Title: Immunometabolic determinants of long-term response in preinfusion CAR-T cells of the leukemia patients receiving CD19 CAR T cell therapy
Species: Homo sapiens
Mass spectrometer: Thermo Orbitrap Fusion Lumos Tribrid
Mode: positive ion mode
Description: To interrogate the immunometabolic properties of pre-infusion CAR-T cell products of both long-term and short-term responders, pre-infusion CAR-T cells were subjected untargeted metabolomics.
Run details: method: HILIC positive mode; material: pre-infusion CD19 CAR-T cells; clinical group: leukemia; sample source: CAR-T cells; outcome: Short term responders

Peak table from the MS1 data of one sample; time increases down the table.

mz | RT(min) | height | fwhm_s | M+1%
386.124 | 2.64 | 8.1e4 | 8 | -
179.093 | 2.65 | 2.4e5 | 8 | -
158.092 | 2.65 | 2.3e5 | 19 | -
167.093 | 2.65 | 2.1e5 | 9 | -
165.077 | 2.65 | 2.1e5 | 3 | -
125.082 | 2.65 | 1.5e5 | 13 | -
121.063 | 2.65 | 1.4e5 | 7 | -
181.108 | 2.65 | 1.4e5 | 17 | -
327.008 | 2.65 | 1.1e5 | 38 | -
664.457 | 2.65 | 1.0e5 | 43 | -
156.102 | 2.65 | 9.1e4 | 13 | -
100.039 | 2.65 | 9.1e4 | 10 | -
373.963 | 2.65 | 8.8e4 | 18 | -
316.176 | 2.65 | 8.7e4 | 12 | -
392.246 | 2.65 | 8.3e4 | 19 | -
227.184 | 2.66 | 8.4e4 | 8 | -
123.080 | 2.67 | 7.0e5 | 6 | -
186.212 | 2.67 | 1.3e5 | 35 | -
114.091 | 2.68 | 8.8e5 | 8 | -
138.091 | 2.68 | 8.5e5 | 26 | -
358.228 | 2.68 | 8.4e5 | 18 | -
113.107 | 2.68 | 7.3e5 | 6 | -
170.117 | 2.68 | 6.2e5 | 140 | -
86.084 | 2.68 | 2.9e5 | 19 | -
196.133 | 2.68 | 2.9e5 | 145 | -
217.105 | 2.68 | 1.7e5 | 15 | -
178.284 | 2.68 | 1.6e5 | 9 | -
402.988 | 2.68 | 1.1e5 | 13 | -
154.977 | 2.68 | 1.0e5 | 17 | -
106.065 | 2.68 | 9.8e4 | 6 | -
242.212 | 2.68 | 9.2e4 | 9 | -
93.070 | 2.68 | 9.0e4 | 12 | -
215.256 | 2.68 | 8.8e4 | 12 | -
258.170 | 2.68 | 8.3e4 | 8 | -
327.180 | 2.68 | 8.3e4 | 5 | -
197.117 | 2.68 | 9.7e4 | 34 | -
149.096 | 2.69 | 1.1e5 | 79 | -
251.128 | 2.69 | 8.2e4 | 13 | -
115.075 | 2.70 | 2.3e5 | 86 | -
359.231 | 2.71 | 2.2e5 | 19 | -
73.076 | 2.71 | 1.1e5 | 18 | -
202.208 | 2.71 | 9.9e4 | 11 | -
294.100 | 2.71 | 8.8e4 | 43 | -
177.127 | 2.71 | 8.4e4 | 10 | -
140.082 | 2.72 | 7.0e5 | 4 | -
122.071 | 2.72 | 6.5e5 | 8 | -
151.098 | 2.72 | 4.0e5 | 5 | -
137.082 | 2.72 | 2.8e5 | 4 | -
74.098 | 2.72 | 2.1e5 | 3 | -
84.056 | 2.72 | 1.8e5 | 29 | -
139.098 | 2.72 | 9.0e4 | 3 | -
365.145 | 2.72 | 8.7e4 | 20 | -
148.087 | 2.73 | 1.2e5 | 12 | -
186.232 | 2.73 | 1.2e5 | 9 | -
260.149 | 2.73 | 1.0e5 | 31 | -
281.295 | 2.73 | 8.9e4 | 10 | -
162.103 | 2.73 | 8.3e4 | 8 | -
122.102 | 2.73 | 8.2e4 | 3 | -
123.080 | 2.74 | 7.1e5 | 5 | -
142.086 | 2.74 | 8.8e4 | 18 | -
163.098 | 2.75 | 9.3e5 | 5 | -
112.087 | 2.75 | 5.3e5 | 5 | -
165.113 | 2.75 | 2.5e5 | 6 | -
123.092 | 2.75 | 2.3e5 | 95 | -
178.109 | 2.75 | 2.0e5 | 6 | -
150.103 | 2.75 | 2.0e5 | 16 | -
177.113 | 2.75 | 1.9e5 | 12 | -
229.120 | 2.75 | 1.7e5 | 2 | -
120.056 | 2.75 | 1.3e5 | 4 | -
167.129 | 2.75 | 1.2e5 | 2 | -
84.044 | 2.75 | 1.1e5 | 12 | -
214.988 | 2.75 | 1.0e5 | 18 | -
200.093 | 2.75 | 1.0e5 | 10 | -
100.112 | 2.75 | 9.0e4 | 27 | -
206.104 | 2.75 | 8.5e4 | 2 | -
126.111 | 2.76 | 2.2e5 | 98 | -
241.119 | 2.76 | 1.2e5 | 37 | -
152.082 | 2.76 | 1.2e5 | 18 | -
134.096 | 2.76 | 8.4e4 | 54 | -
95.049 | 2.76 | 8.1e4 | 12 | -
783.571 | 2.77 | 1.5e5 | 17 | -
137.046 | 2.77 | 8.9e4 | 4 | -
147.055 | 2.79 | 9.1e4 | 35 | -
438.989 | 2.79 | 8.7e4 | 3 | -
182.129 | 2.79 | 8.7e4 | 18 | -
355.952 | 2.79 | 8.2e4 | 17 | -
101.035 | 2.80 | 4.8e5 | 3 | -
76.039 | 2.80 | 3.7e5 | 3 | -
115.050 | 2.80 | 3.5e5 | 9 | -
178.123 | 2.80 | 2.3e5 | 85 | -
184.108 | 2.80 | 1.6e5 | 12 | -
176.093 | 2.80 | 1.6e5 | 6 | -
100.050 | 2.80 | 1.4e5 | 37 | -
84.064 | 2.80 | 1.3e5 | 32 | -
142.097 | 2.80 | 1.3e5 | 46 | -
103.050 | 2.80 | 1.2e5 | 11 | -
90.055 | 2.80 | 9.2e4 | 13 | -
207.138 | 2.80 | 9.0e4 | 25 | -
272.095 | 2.80 | 8.8e4 | 26 | -
214.108 | 2.80 | 8.5e4 | 7 | -
227.184 | 2.81 | 9.5e4 | 18 | -
114.091 | 2.82 | 9.1e5 | 9 | -
123.080 | 2.82 | 7.0e5 | 5 | -
186.231 | 2.82 | 1.3e5 | 12 | -
202.089 | 2.82 | 1.0e5 | 10 | -
143.118 | 2.82 | 9.6e4 | 37 | -
126.091 | 2.82 | 9.4e4 | 36 | -
223.133 | 2.82 | 9.3e4 | 36 | -
124.052 | 2.83 | 4.4e5 | 5 | -
124.076 | 2.83 | 3.5e5 | 117 | -
178.109 | 2.83 | 2.2e5 | 5 | -
308.186 | 2.83 | 1.3e5 | 23 | -
217.120 | 2.83 | 1.3e5 | 7 | -
188.093 | 2.83 | 1.2e5 | 5 | -
108.056 | 2.83 | 1.1e5 | 17 | -
139.087 | 2.83 | 1.0e5 | 48 | -
134.071 | 2.83 | 1.0e5 | 12 | -
144.138 | 2.83 | 9.1e4 | 29 | -
184.170 | 2.83 | 9.1e4 | 16 | -
79.042 | 2.83 | 8.9e4 | 6 | -
102.055 | 2.83 | 8.5e4 | 13 | -
181.133 | 2.83 | 8.3e4 | 6 | -
254.024 | 2.84 | 1.1e5 | 37 | -
261.160 | 2.85 | 9.3e4 | 31 | -
172.097 | 2.85 | 9.1e4 | 29 | -
125.096 | 2.85 | 8.4e4 | 53 | -
762.591 | 2.86 | 8.6e4 | 6 | -
140.082 | 2.87 | 8.0e5 | 2 | -
136.087 | 2.87 | 2.9e5 | 7 | -
85.040 | 2.87 | 2.1e5 | 3 | -
257.127 | 2.87 | 1.6e5 | 27 | -
701.558 | 2.87 | 1.3e5 | 41 | -
153.139 | 2.87 | 1.1e5 | 58 | -
705.581 | 2.87 | 9.1e4 | 10 | -
193.006 | 2.87 | 8.5e4 | 80 | -
96.068 | 2.88 | 2.1e5 | 5 | -
788.608 | 2.88 | 1.2e5 | 6 | -
82.052 | 2.88 | 1.0e5 | 4 | -
348.202 | 2.88 | 8.6e4 | 23 | -
295.190 | 2.88 | 8.5e4 | 20 | -
141.078 | 2.89 | 1.6e5 | 71 | -
414.990 | 2.89 | 9.0e4 | 9 | -
113.107 | 2.91 | 7.7e5 | 19 | -
123.080 | 2.91 | 6.5e5 | 6 | -
132.102 | 2.91 | 6.1e5 | 52 | -
269.138 | 2.91 | 9.1e4 | 9 | -
316.176 | 2.91 | 8.6e4 | 14 | -
274.274 | 2.92 | 1.4e5 | 64 | -
392.246 | 2.92 | 1.0e5 | 12 | -
211.997 | 2.93 | 9.4e4 | 8 | -
88.076 | 2.94 | 9.2e5 | 5 | -
253.119 | 2.94 | 1.1e5 | 46 | -
208.097 | 2.94 | 1.0e5 | 44 | -
98.984 | 2.94 | 8.7e4 | 46 | -
74.099 | 2.95 | 1.3e5 | 12 | -
137.046 | 2.95 | 8.9e4 | 11 | -
122.071 | 2.96 | 6.0e5 | 3 | -
112.087 | 2.96 | 4.3e5 | 8 | -
175.098 | 2.96 | 2.0e5 | 4 | -
165.077 | 2.96 | 1.2e5 | 6 | -
163.098 | 2.97 | 7.2e5 | 5 | -
140.082 | 2.97 | 7.2e5 | 3 | -
136.087 | 2.97 | 3.7e5 | 7 | -
138.103 | 2.97 | 2.9e5 | 7 | -
96.068 | 2.97 | 1.8e5 | 5 | -
177.113 | 2.97 | 1.6e5 | 6 | -
200.093 | 2.97 | 1.3e5 | 4 | -
202.208 | 2.97 | 1.1e5 | 9 | -
114.091 | 2.98 | 9.3e5 | 10 | -
123.080 | 2.98 | 7.1e5 | 8 | -
344.212 | 2.98 | 2.5e5 | 20 | -
202.205 | 2.98 | 1.5e5 | 53 | -
438.990 | 2.98 | 1.1e5 | 15 | -
705.581 | 2.98 | 8.8e4 | 8 | -
184.133 | 2.98 | 8.7e4 | 10 | -
311.185 | 2.98 | 8.7e4 | 19 | -
135.080 | 2.98 | 8.4e4 | 17 | -
138.091 | 2.99 | 7.9e5 | 5 | -
242.175 | 2.99 | 9.3e4 | 54 | -
149.082 | 3.00 | 3.4e5 | 5 | -
76.039 | 3.00 | 2.6e5 | 5 | -
165.113 | 3.00 | 2.1e5 | 6 | -
86.084 | 3.00 | 2.1e5 | 8 | -
167.093 | 3.00 | 1.5e5 | 5 | -
158.092 | 3.00 | 1.4e5 | 6 | -
176.093 | 3.00 | 1.4e5 | 5 | -
192.124 | 3.00 | 1.4e5 | 5 | -
84.056 | 3.00 | 1.3e5 | 6 | -
215.104 | 3.00 | 9.9e4 | 6 | -
155.974 | 3.00 | 9.5e4 | 22 | -
178.286 | 3.01 | 1.7e5 | 8 | -
184.108 | 3.01 | 9.6e4 | 6 | -
182.092 | 3.01 | 9.4e4 | 6 | -
127.123 | 3.01 | 9.3e4 | 39 | -
373.963 | 3.01 | 8.5e4 | 12 | -
120.081 | 3.03 | 7.1e5 | 88 | -
145.097 | 3.03 | 4.2e5 | 2 | -
101.035 | 3.03 | 3.5e5 | 6 | -
113.107 | 3.04 | 7.5e5 | 4 | -
116.071 | 3.05 | 2.3e5 | 52 | -
